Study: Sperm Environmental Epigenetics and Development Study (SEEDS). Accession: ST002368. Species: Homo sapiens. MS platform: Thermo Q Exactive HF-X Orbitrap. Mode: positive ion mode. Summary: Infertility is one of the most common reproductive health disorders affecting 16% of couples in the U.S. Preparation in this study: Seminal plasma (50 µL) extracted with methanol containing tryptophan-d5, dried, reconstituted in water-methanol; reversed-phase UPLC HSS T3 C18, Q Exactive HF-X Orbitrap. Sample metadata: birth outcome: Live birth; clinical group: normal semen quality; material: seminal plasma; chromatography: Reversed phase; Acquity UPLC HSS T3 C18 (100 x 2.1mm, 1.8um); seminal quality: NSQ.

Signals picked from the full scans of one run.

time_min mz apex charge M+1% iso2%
12.74 163.9767 2.1e7 - - -
12.74 195.1017 2.0e7 - - -
12.74 141.0911 1.4e7 - - -
12.74 167.0703 7.6e6 - - -
12.74 149.9975 5.1e6 - - -
12.74 253.1409 2.4e6 - - -
12.74 255.1565 1.5e6 - - -
12.76 118.9791 1.9e7 - - -
12.76 355.1878 1.9e7 1 21 -
12.76 134.1176 1.8e7 - - -
12.76 168.9803 1.7e7 - - -
12.76 182.0236 1.3e7 - - -
12.76 317.1722 1.2e7 1 19 -
12.76 333.2058 1.1e7 1 21 -
12.76 129.0303 7.0e6 - - -
12.76 136.9897 3.7e6 - - -
12.76 80.9479 1.4e6 - - -
12.76 117.9893 1.1e6 - - -
12.79 209.1536 2.2e6 - - -
12.81 349.2372 9.5e6 - - -
12.81 331.2266 4.8e6 - - -
12.84 244.2634 6.1e6 - - -
12.84 217.1223 2.8e6 - - -
12.84 133.0649 1.9e6 - - -
12.84 199.1118 1.0e6 - - -
12.86 430.2952 5.3e6 1 31 -
12.86 427.2666 1.6e6 - - -
12.89 116.9839 1.4e6 - - -
12.91 281.1898 2.6e7 1 20 -
12.91 373.1684 1.5e7 1 21 -
12.91 379.1853 1.2e7 1 25 -
12.91 349.2372 8.3e6 1 22 -
12.91 159.0805 6.8e6 - - -
12.91 145.0649 6.5e6 - - -
12.91 423.1674 6.1e6 1 22 47
12.91 229.1223 4.1e6 - - -
12.91 403.1569 3.3e6 - - -
12.91 203.1431 3.1e6 - - -
12.91 169.1012 2.8e6 - - -
12.91 253.1949 2.3e6 - - -
12.91 211.1117 2.1e6 - - -
12.91 191.1430 2.1e6 - - -
12.91 155.0855 2.0e6 - - -
12.91 147.0805 1.5e6 - - -
12.91 197.0961 1.3e6 - - -
12.91 121.0649 1.2e6 - - -
12.93 359.2189 2.5e7 1 21 -
12.93 301.2159 1.5e7 - - -
12.93 401.2296 8.4e6 - - -
12.93 319.2264 7.8e6 - - -
12.93 271.2054 4.8e6 - - -
12.93 131.0856 2.4e6 - - -
12.93 117.0699 2.4e6 - - -
12.93 263.1793 1.9e6 - - -
12.93 129.0699 1.9e6 - - -
12.93 143.0856 1.9e6 - - -
12.93 115.0543 1.9e6 - - -
12.93 173.0961 1.8e6 - - -
12.93 141.0699 1.6e6 - - -
12.93 391.1791 1.2e6 - - -
12.98 405.2269 1.4e7 - - -
12.98 387.2162 2.5e6 - - -
13.00 354.1950 2.4e7 2 44 -
13.00 405.1946 2.3e7 1 24 -
13.00 389.1406 9.8e6 1 19 88
13.00 420.1592 9.5e6 - - -
13.00 89.2992 9.3e6 - - -
13.00 707.3832 8.1e6 1 43 -
13.00 79.3012 6.2e6 - - -
13.00 89.3001 5.9e6 - - -
13.00 373.1772 4.8e6 - - -
13.00 79.3019 3.9e6 - - -
13.00 185.0961 3.9e6 - - -
13.00 201.1273 3.6e6 - - -
13.00 393.1363 3.4e6 - - -
13.00 421.1678 3.2e6 - - -
13.00 452.1855 3.1e6 - - -
13.00 203.1066 2.7e6 - - -
13.00 411.2120 2.7e6 - - -
13.00 419.1740 2.5e6 - - -
13.00 219.1379 2.4e6 - - -
13.00 129.1274 2.3e6 - - -
13.00 341.2294 2.3e6 1 23 -
13.00 399.1922 2.2e6 - - -
13.00 128.0621 2.1e6 - - -
13.00 289.2160 1.9e6 - - -
13.00 89.5500 1.9e6 - - -
13.00 257.1899 1.9e6 - - -
13.00 430.1441 1.9e6 - - -
13.00 167.0856 1.7e6 - - -
13.00 183.1169 1.7e6 - - -
13.00 157.1013 1.6e6 - - -
13.00 79.5520 1.3e6 - - -
13.00 89.5509 1.2e6 - - -
13.03 391.2452 1.2e7 1 22 -
13.03 432.3108 3.1e6 1 29 -
13.03 253.1408 1.6e6 - - -
13.05 389.2296 1.6e7 1 19 -
13.05 349.2372 3.7e6 - - -
13.07 283.1878 6.3e6 - - -
